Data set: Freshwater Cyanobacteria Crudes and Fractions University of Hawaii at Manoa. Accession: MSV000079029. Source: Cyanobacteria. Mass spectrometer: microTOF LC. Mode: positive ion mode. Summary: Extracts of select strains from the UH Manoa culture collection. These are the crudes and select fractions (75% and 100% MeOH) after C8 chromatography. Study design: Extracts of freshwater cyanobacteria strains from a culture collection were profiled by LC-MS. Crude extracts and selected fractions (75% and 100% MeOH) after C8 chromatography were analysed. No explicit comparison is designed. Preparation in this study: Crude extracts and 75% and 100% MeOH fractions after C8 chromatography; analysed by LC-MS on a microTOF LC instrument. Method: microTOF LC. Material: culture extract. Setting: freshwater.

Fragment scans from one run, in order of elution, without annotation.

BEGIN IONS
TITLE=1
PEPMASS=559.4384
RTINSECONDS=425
389.2303 100
557.3096 72
343.1852 61
325.1756 36
556.3140 32
344.1811 32
463.3380 31
223.1993 28
541.3536 23
233.0414 22
END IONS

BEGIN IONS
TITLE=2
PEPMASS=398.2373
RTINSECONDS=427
343.1823 100
325.1720 72
307.1603 38
344.1872 20
326.1751 17
309.1839 10
396.3192 7
263.1247 6
291.1659 6
327.1885 5
END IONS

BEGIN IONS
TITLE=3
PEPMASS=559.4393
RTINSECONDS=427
374.3064 100
325.1665 81
543.4381 62
233.0424 59
343.1824 57
557.3227 56
389.2297 55
309.2420 47
471.2913 46
556.3104 46
END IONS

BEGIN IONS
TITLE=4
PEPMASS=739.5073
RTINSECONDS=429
559.4377 100
561.4529 80
309.2459 68
325.2407 46
560.4418 40
562.4581 30
251.2039 26
310.2482 14
374.3056 12
326.2436 11
END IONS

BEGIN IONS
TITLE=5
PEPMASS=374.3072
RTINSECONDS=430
374.3066 100
357.3028 12
270.3184 7
268.3005 6
282.2880 5
358.3071 4
284.2957 3
355.2191 2
254.2806 1
337.2024 1
END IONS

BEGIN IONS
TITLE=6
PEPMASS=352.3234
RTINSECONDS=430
335.2973 100
336.3011 31
317.2872 15
299.2788 14
307.3009 12
289.2930 9
251.2049 6
318.2891 5
349.2780 5
352.3235 4
END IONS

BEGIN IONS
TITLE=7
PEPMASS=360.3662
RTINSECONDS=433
360.3625 100
240.2719 53
241.2762 8
268.3034 8
242.2885 6
324.3659 6
358.3607 3
269.3037 2
325.3688 2
END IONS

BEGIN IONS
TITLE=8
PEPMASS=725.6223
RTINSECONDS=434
374.3060 100
375.3069 25
722.5112 23
721.5137 12
723.5193 8
END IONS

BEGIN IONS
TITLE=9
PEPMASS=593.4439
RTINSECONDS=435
325.2410 100
251.2033 61
575.4299 56
223.2064 40
591.3853 40
576.4386 21
397.2228 19
591.7341 18
269.2094 15
155.1102 14
END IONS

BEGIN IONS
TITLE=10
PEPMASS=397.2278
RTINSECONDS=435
343.1820 100
325.1721 76
307.1609 41
394.3210 24
344.1844 22
326.1754 14
358.3493 14
266.2875 12
308.1668 7
302.2656 6
END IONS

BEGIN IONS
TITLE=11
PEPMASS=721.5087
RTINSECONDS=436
721.5066 100
719.4439 18
561.4537 7
397.2263 6
374.3021 6
326.3809 6
397.7281 3
330.1719 2
347.2280 2
425.0827 2
END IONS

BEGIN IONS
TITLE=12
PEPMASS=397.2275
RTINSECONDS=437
343.1815 100
325.1727 69
307.1624 36
394.3228 18
326.1751 16
344.1861 15
358.3493 13
308.1632 12
266.2881 8
302.2633 8
END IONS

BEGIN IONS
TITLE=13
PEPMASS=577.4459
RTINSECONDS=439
309.2466 100
575.3712 58
559.4396 55
325.2398 50
223.2065 48
251.2028 38
560.4399 31
343.1891 28
252.2058 22
310.2472 22
END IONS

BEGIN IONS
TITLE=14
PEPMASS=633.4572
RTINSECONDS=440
633.4558 100
631.3912 8
343.1765 2
630.4329 2
348.2247 1
397.2146 1
307.1636 1
309.2075 1
376.2836 1
407.2396 1
END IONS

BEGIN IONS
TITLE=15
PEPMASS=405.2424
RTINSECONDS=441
343.1812 100
325.1719 63
307.1633 30
316.3032 21
402.3770 20
344.1885 20
361.2453 13
326.1725 10
309.2411 10
325.7276 9
END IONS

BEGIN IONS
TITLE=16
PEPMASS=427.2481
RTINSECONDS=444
424.4519 100
315.1201 72
425.4556 34
301.1460 28
231.0933 24
270.3185 22
336.2139 21
379.2944 19
331.2151 19
212.0544 18
END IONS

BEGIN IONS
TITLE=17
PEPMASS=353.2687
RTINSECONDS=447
293.2876 100
268.3021 65
331.2167 52
244.1808 38
313.2099 34
310.3030 32
351.2357 30
275.0726 28
296.3041 27
335.2063 26
END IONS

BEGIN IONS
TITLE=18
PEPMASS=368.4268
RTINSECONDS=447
368.4275 100
256.3047 14
324.3282 12
254.2919 3
257.3073 3
325.3338 2
198.0542 1
331.2146 1
255.2870 1
243.0963 1
END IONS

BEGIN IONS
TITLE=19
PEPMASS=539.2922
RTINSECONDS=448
313.2819 100
537.3649 93
239.2391 65
536.5032 40
535.3557 30
240.2487 21
537.4891 20
315.2747 18
314.2789 18
367.7896 18
END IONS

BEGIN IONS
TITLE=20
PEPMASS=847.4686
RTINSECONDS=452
847.4662 100
577.2377 42
829.4532 36
282.9838 32
830.4539 29
300.9919 25
595.2469 17
573.2045 17
621.4761 16
313.2784 14
END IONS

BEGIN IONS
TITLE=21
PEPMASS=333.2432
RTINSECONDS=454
240.2713 100
333.2423 61
296.3335 42
241.2768 28
330.2863 11
221.1254 11
294.9131 11
246.2471 10
314.2954 10
260.0491 9
END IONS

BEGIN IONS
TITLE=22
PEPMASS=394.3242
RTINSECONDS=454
394.3246 100
302.2628 37
266.2863 22
268.3096 15
358.3506 12
304.2624 10
303.2613 7
240.2691 6
390.3498 6
195.0783 5
END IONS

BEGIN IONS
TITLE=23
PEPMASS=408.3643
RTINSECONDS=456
408.3654 100
316.3024 85
317.3048 56
406.3267 11
405.3962 11
327.0750 10
405.3114 10
353.1967 10
166.0809 10
361.1961 8
END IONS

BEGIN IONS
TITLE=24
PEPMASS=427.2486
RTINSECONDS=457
425.2899 100
301.1450 70
427.2502 52
424.4448 18
302.1471 17
425.4420 13
311.2978 11
424.3192 8
298.3484 7
299.3522 5
END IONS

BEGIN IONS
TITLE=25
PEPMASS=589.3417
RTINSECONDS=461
589.3414 100
587.3997 10
443.3340 10
357.3043 4
233.0432 4
245.0860 3
585.4302 3
586.3917 3
527.4081 3
339.1743 3
END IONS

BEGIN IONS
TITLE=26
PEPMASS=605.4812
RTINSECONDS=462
603.4006 100
337.2750 63
587.4662 51
588.4660 36
325.2408 34
309.2430 28
602.4417 21
251.2283 16
269.2088 14
353.2676 13
END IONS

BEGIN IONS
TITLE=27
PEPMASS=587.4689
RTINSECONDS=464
443.3348 100
585.4004 75
584.4079 46
530.0676 33
584.5775 33
583.3961 32
585.5519 31
405.7359 30
477.3833 27
567.0284 27
END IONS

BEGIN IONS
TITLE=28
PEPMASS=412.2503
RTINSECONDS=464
371.2134 100
353.2029 96
343.1842 67
325.1718 59
307.1606 39
335.1916 26
410.4261 25
344.1859 19
277.1334 15
298.3524 14
END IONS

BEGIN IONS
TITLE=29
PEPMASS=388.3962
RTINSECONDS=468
388.3933 100
268.3050 36
296.3347 28
297.3401 10
269.3201 9
386.3843 7
251.0547 6
280.0320 4
344.7499 3
270.3132 3
END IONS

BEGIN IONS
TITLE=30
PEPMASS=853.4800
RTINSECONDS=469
853.4785 100
851.4681 63
583.2570 44
360.3655 21
597.2369 15
584.2583 11
585.2620 9
329.0323 9
595.2119 7
315.1972 6
END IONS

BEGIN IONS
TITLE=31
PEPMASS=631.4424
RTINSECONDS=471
631.4419 100
629.4304 5
628.4271 2
628.5144 2
628.4653 1
376.3084 1
298.3430 1
578.6385 1
625.9369 1
628.9137 1
END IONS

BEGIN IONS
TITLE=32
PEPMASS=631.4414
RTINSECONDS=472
631.4395 100
629.4336 11
215.1356 3
628.4912 2
610.4997 2
615.4601 2
361.2869 2
263.1214 2
374.2630 2
623.8494 2
END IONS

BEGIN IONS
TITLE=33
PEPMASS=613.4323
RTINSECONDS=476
613.4312 100
611.4333 4
610.5778 4
611.5682 3
610.4232 2
295.2416 1
431.2348 1
610.7203 1
611.7023 1
609.4503 1
END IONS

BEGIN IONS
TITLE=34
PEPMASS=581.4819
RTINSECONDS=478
579.4037 100
578.5309 63
579.5488 53
578.4097 42
249.1866 34
298.2724 34
538.4068 32
263.1628 31
284.3365 30
519.4294 28
END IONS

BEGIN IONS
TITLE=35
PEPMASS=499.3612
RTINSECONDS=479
499.3620 100
496.5024 31
497.5048 17
497.3490 11
408.4133 11
496.3534 8
496.8329 6
313.2693 4
270.3159 4
240.2609 4
END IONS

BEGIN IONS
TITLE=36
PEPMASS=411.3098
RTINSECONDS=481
411.3099 100
371.2089 4
298.3213 4
409.3183 3
282.3194 2
270.2833 2
211.0716 2
407.2731 2
271.2798 2
408.3816 2
END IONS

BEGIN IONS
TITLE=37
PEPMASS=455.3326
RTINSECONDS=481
455.3295 100
453.4802 42
452.4730 32
453.3197 15
298.3542 11
299.3497 7
315.1663 7
444.2965 6
452.3467 6
268.2993 6
END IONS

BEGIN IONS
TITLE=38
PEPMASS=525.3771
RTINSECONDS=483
525.3763 100
522.5269 32
523.5281 17
313.2814 5
523.3655 5
286.3188 2
284.2939 2
149.0276 2
270.3175 2
298.2750 1
END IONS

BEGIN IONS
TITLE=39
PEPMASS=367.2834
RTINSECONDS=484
367.2813 100
330.2993 21
228.2724 21
270.3232 20
363.3879 17
253.1163 17
297.3263 16
324.3337 16
365.7491 15
217.1810 14
END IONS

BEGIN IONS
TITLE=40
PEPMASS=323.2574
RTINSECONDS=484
289.1182 100
241.2116 94
195.7823 80
181.1106 60
284.3258 60
320.2994 60
288.0569 57
265.1934 40
259.8744 37
321.1649 34
END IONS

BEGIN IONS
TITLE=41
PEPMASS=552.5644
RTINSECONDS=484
552.5704 100
550.5570 58
284.3000 5
549.3830 4
314.3444 3
550.4057 3
270.3155 2
268.3029 2
END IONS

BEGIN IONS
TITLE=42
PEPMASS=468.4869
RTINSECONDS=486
466.4941 100
326.3466 15
466.3570 12
312.3651 11
465.3549 10
410.3974 8
328.3587 6
270.3117 5
431.3588 5
298.3458 4
END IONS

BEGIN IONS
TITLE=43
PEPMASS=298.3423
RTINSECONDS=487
298.3463 100
256.2682 57
257.2694 14
END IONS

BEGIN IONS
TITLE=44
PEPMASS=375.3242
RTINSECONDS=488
375.3275 100
268.3040 6
314.3021 5
373.3048 3
242.2027 3
245.9371 3
317.2417 3
311.3032 3
282.3325 3
186.7992 3
END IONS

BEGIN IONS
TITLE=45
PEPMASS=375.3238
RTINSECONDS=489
282.3166 100
208.2473 47
338.3882 44
332.2950 40
334.2500 37
249.1766 34
373.3085 34
283.3293 31
255.1995 28
335.2180 28
END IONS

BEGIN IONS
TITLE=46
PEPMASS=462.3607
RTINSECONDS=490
460.4386 100
422.4734 32
462.3675 29
459.3805 22
423.4776 20
458.4547 19
424.4745 17
168.0748 12
375.3126 12
445.3586 11
END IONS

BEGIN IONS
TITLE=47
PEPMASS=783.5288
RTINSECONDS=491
783.5270 100
781.4991 24
781.4008 23
497.3092 20
499.1185 11
351.1088 9
313.2805 7
779.5407 6
780.5171 5
527.2842 5
END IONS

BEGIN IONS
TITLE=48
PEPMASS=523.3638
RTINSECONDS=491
523.3625 100
521.3467 61
284.2927 5
270.3178 5
239.2390 4
267.1269 3
520.5137 3
281.2485 2
520.3909 2
314.2791 2
END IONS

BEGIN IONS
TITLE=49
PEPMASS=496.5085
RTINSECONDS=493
496.5101 100
494.4939 32
244.2309 2
226.2241 2
411.3008 2
242.2155 2
493.3637 2
298.3470 2
492.4353 2
268.3063 1
END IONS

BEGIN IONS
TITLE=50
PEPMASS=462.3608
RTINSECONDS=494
460.4371 100
459.3436 56
459.4402 40
422.4785 29
423.4808 27
372.3495 18
140.0713 15
458.4508 15
259.1613 13
399.3159 13
END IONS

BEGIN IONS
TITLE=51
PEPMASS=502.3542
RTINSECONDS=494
502.3558 100
499.3577 47
500.4835 38
483.3723 23
500.3598 21
408.4229 16
499.5281 14
410.4480 10
254.2555 8
313.2756 7
END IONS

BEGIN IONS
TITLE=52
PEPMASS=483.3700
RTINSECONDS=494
480.5081 100
481.3528 94
481.5037 46
483.3634 37
268.3035 24
298.3518 22
270.3152 21
480.3498 16
227.1347 11
242.2820 10
END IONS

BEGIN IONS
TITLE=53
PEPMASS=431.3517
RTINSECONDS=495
431.3523 100
429.3283 17
338.3784 13
428.3368 11
428.4766 10
283.2688 9
284.2726 8
394.4461 8
254.2839 5
298.3462 5
END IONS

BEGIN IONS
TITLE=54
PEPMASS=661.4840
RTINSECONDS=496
661.4877 100
659.4800 9
658.4985 2
659.7615 2
533.3359 2
283.1662 2
505.3664 1
279.2325 1
371.2065 1
601.4500 1
END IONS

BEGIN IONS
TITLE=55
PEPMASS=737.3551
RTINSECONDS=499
737.3574 100
735.4744 29
425.0859 23
527.3008 22
431.3466 18
734.5380 16
237.0823 16
313.2764 9
193.0550 9
505.3200 7
END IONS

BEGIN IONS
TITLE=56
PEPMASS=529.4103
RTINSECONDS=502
529.4112 100
527.3937 20
526.5537 15
527.5608 8
436.4547 4
240.2692 3
525.5446 2
438.4650 2
437.4552 2
256.2666 2
END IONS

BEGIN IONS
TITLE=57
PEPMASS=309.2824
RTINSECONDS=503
275.2736 100
249.2470 83
277.1023 83
221.0875 72
221.2297 66
222.1313 62
296.2721 62
301.6949 59
268.2854 55
267.2111 52
END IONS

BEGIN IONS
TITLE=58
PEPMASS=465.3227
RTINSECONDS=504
463.3472 100
283.2666 21
312.3685 19
461.3747 18
462.3802 16
309.1326 12
298.3417 12
344.3239 11
463.5016 11
420.4141 10
END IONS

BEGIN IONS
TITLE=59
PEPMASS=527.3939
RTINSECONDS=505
527.3940 100
524.5411 68
525.5454 52
436.4514 8
437.4566 7
525.3782 6
438.4669 5
523.5291 4
240.2677 3
256.2677 3
END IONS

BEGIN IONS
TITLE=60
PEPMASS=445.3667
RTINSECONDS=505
445.3657 100
442.3600 27
443.3541 10
441.3582 9
283.2652 3
408.4591 2
325.2791 1
418.3516 1
217.0965 1
421.9578 1
END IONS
